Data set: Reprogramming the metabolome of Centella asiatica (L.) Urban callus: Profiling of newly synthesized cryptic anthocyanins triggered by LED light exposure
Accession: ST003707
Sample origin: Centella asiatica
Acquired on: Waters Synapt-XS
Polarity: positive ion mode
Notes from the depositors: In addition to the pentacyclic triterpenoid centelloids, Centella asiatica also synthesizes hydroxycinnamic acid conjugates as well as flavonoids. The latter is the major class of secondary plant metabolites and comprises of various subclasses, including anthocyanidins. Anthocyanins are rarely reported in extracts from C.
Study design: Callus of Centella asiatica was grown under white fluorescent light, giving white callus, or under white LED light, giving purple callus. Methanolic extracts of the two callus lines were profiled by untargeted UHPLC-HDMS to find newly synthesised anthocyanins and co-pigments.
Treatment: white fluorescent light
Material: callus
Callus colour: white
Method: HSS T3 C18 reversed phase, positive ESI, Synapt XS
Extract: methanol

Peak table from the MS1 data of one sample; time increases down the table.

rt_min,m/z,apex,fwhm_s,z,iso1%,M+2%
7.43,449.151,3.8e2,7,-,-,-
7.43,398.145,3.4e2,2,-,-,-
7.43,428.229,2.3e2,1,-,-,-
7.44,433.165,3.5e2,3,1,18,-
7.44,428.210,2.7e2,2,-,-,-
7.44,672.219,2.1e2,2,-,-,-
7.44,638.196,2.1e2,2,-,-,-
7.44,190.108,2.0e2,2,-,-,-
7.44,715.227,1.9e2,2,1,38,-
7.44,672.195,3.0e2,2,-,-,-
7.45,248.135,3.6e2,4,-,-,-
7.45,268.191,2.9e2,2,-,-,-
7.45,525.268,4.9e2,3,1,33,-
7.45,158.018,2.5e2,19,-,-,-
7.45,784.248,2.1e2,5,-,-,-
7.45,441.273,3.6e2,3,-,-,-
7.45,638.221,3.0e2,3,-,-,-
7.45,187.147,2.2e2,2,-,-,-
7.46,245.207,4.5e2,2,-,-,-
7.46,638.209,3.2e2,3,-,-,-
7.46,715.206,2.1e2,4,1,50,-
7.47,783.248,4.9e2,4,-,-,-
7.47,284.121,3.9e2,2,-,-,-
7.47,163.090,3.1e2,2,-,-,-
7.47,445.202,2.2e2,3,-,-,-
7.47,784.224,2.2e2,7,-,-,-
7.47,229.118,5.6e2,3,-,-,-
7.47,291.162,3.4e2,3,-,-,-
7.47,405.207,2.5e2,1,-,-,-
7.47,405.174,2.5e2,3,-,-,-
7.48,287.081,4.2e2,4,-,-,-
7.48,280.124,2.7e2,10,-,-,-
7.48,575.155,2.5e2,3,-,-,-
7.49,300.184,3.6e2,2,-,-,-
7.49,305.094,4.8e2,3,-,-,-
7.50,516.260,4.7e2,3,-,-,-
7.50,715.224,2.6e2,5,1,34,-
7.51,443.247,4.2e2,2,1,25,-
7.51,221.101,2.8e2,4,-,-,-
7.51,305.178,4.5e2,2,-,-,-
